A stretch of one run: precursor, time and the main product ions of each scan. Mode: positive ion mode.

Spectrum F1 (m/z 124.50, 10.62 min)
51.0241,0.041
55.0534,0.040
58.0655,0.682
59.0491,0.212
59.0725,0.218
65.0397,0.156
67.0443,0.059
70.0647,0.186
72.0796,0.123
73.0649,0.064
77.0399,0.123
78.0351,0.069
79.0530,0.037
80.0492,0.058
84.0790,0.067
84.9598,0.033
86.0968,0.062
91.0543,0.057
93.0581,0.055
108.0794,0.059
109.0116,0.051
114.0638,0.036
114.0883,0.058
118.0864,1.000
119.0880,0.095
120.0913,0.045
121.0302,0.100
122.0943,0.043

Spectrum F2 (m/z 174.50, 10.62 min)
55.0537,0.135
72.0441,0.122
77.0379,0.166
79.0554,0.128
84.9603,0.175
91.0554,0.170
93.0671,0.132
103.0376,0.150
105.0691,0.199
106.0715,0.129
107.0508,0.149
110.0605,0.123
115.0548,0.138
117.0668,0.127
120.0828,0.154
130.0828,0.147
135.0445,0.300
136.0431,0.137
143.0840,0.126
149.0223,0.466
152.0676,0.229
158.0939,0.148
161.0968,0.154
162.1118,1.000
163.0401,0.172
163.1198,0.193
169.0842,0.142
171.1503,0.332

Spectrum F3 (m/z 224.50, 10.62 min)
69.0709,0.153
73.0656,0.217
77.0382,0.154
91.0532,0.185
93.0707,0.337
111.1146,0.151
117.0687,0.159
121.0647,0.153
129.0718,0.242
133.0975,0.237
145.1012,0.190
149.0231,1.000
149.0591,0.218
155.0785,0.160
159.0641,0.473
165.0522,0.287
173.0811,0.164
177.0522,0.239
177.1272,0.161
203.1435,0.240
204.1507,0.178
205.1593,0.526
207.1644,0.190
214.0932,0.171
217.1044,0.206
219.1760,0.217
220.1833,0.299
222.1139,0.268

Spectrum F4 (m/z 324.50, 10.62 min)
85.0276,0.447
147.0787,0.267
174.0901,0.416
189.1086,0.175
212.0950,0.207
215.1181,0.294
216.1008,0.290
227.1217,0.207
231.1104,0.303
233.1317,0.204
241.0977,0.473
243.1118,0.165
249.1114,0.231
251.1284,0.201
255.1107,0.703
269.1291,0.173
283.1074,0.900
291.1346,0.199
297.1243,0.182
301.1193,0.973
302.1346,0.169
308.1852,0.600
309.2033,0.243
310.2028,1.000
311.2054,0.300
315.1342,0.803
316.1389,0.177
321.1385,0.201

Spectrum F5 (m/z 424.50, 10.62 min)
99.0442,0.065
112.8947,0.071
133.0844,0.080
147.0630,0.070
149.0253,0.083
185.1181,0.080
207.0307,0.114
208.0371,0.070
221.0822,0.101
281.0497,0.060
295.1006,0.094
299.1349,0.108
341.0258,0.070
393.0884,0.058
403.2139,0.082
404.3250,0.070
405.1847,1.000
406.1943,0.186
407.1971,0.090
408.1953,0.103
409.1749,0.103
410.1716,0.059
412.2403,0.126
413.2694,0.062
416.2540,0.073
416.3143,0.089
419.2856,0.067
421.2535,0.062

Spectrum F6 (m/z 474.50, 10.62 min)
89.0586,0.215
112.8929,0.191
133.0862,0.390
147.0634,0.457
177.1103,0.276
207.0292,0.273
221.0837,0.335
281.0521,0.229
295.1049,0.444
341.0175,1.000
342.0152,0.342
343.0132,0.346
369.1192,0.342
429.0872,0.680
430.0926,0.394
431.0839,0.240
443.2886,0.206
445.1151,0.881
446.1183,0.514
447.1167,0.289
448.1103,0.214
453.2161,0.479
459.1800,0.412
459.2837,0.254
462.1435,0.281
464.2827,0.382
469.2258,0.231
470.2162,0.231

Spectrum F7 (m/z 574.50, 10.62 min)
343.1644,1.000
344.1699,0.671
345.1710,0.145
466.2344,0.396
467.2420,0.534
468.2440,0.203
469.2440,0.031
562.3765,0.051

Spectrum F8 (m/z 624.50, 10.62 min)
315.0573,0.038
355.0712,0.052
365.1486,0.154
366.1509,0.044
381.1216,0.234
382.1237,0.083
490.2290,0.083
506.2049,0.081
585.2872,0.040
609.2742,0.034
610.1834,0.097
611.1870,0.060
611.2859,0.045
612.1896,0.053
613.3004,1.000
614.3036,0.426
615.3028,0.125
615.4442,0.038
617.4720,0.036
619.4882,0.085

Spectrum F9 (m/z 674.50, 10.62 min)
221.0836,0.065
315.0487,0.063
341.0199,0.089
355.1258,0.096
403.1040,0.158
419.0756,0.083
429.0898,0.128
528.1921,0.116
589.1296,0.109
591.3137,0.069
629.2690,0.181
630.2748,0.144
635.2833,0.201
636.2810,0.109
651.2553,1.000
652.2565,0.487
653.2564,0.235
655.2878,0.091
657.3329,0.150
657.4026,0.062
659.2862,0.118
663.2773,0.072
664.3469,0.084
666.2841,0.063
667.2253,0.509
668.2370,0.172
669.2284,0.119
670.3156,0.063

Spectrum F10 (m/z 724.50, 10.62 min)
177.0917,0.292
519.1414,0.299
613.3022,0.293
629.2714,0.319
667.2250,1.000
668.2395,0.567
673.2277,0.614
689.2148,0.484
698.7884,0.371
699.2861,0.407
701.2238,0.369
701.3675,0.500
702.3874,0.302
705.1989,0.407
707.4420,0.502
708.3881,0.676
708.4355,0.293
708.8788,0.301
709.4452,0.361
711.2841,0.281
712.3624,0.293
713.2617,0.305
713.3405,0.350
717.3699,0.622
719.3857,0.317
720.4377,0.283
721.4409,0.282
722.4383,0.318

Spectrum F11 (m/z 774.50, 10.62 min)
414.2992,0.392
751.2739,0.317
752.4774,0.405
752.7833,0.259
753.2608,0.565
753.4609,0.320
753.9574,0.295
757.9878,0.260
758.2145,0.791
758.3718,0.334
759.2298,1.000
759.8683,0.270
760.2188,0.369
761.4543,0.285
763.1495,0.358
763.2404,0.344
763.4749,0.420
765.0937,0.396
766.4742,0.446
766.8564,0.373
767.4491,0.419
767.6635,0.273
768.1437,0.259
768.3738,0.335
768.8375,0.273
770.3583,0.262
770.4836,0.325
772.4012,0.398

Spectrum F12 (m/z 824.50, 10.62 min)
801.3796,0.325
801.4339,0.386
806.4108,0.327
807.3124,0.258
808.3435,0.416
808.4966,0.259
808.8401,0.347
809.3256,0.707
810.3088,0.648
810.5028,0.299
811.3193,0.298
812.2841,0.357
812.9203,0.419
813.1118,0.300
813.3280,0.418
814.2971,0.297
817.4252,1.000
817.4985,0.290
818.4156,0.350
818.5156,0.260
819.4193,0.350
820.3144,0.399
821.5122,0.360
821.7708,0.271

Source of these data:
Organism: Homo sapiens
Instrument: TripleTOF 5600+
Sample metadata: clinical group: NASH without carcinoma; material: serum; method: SWATH positive mode
Title: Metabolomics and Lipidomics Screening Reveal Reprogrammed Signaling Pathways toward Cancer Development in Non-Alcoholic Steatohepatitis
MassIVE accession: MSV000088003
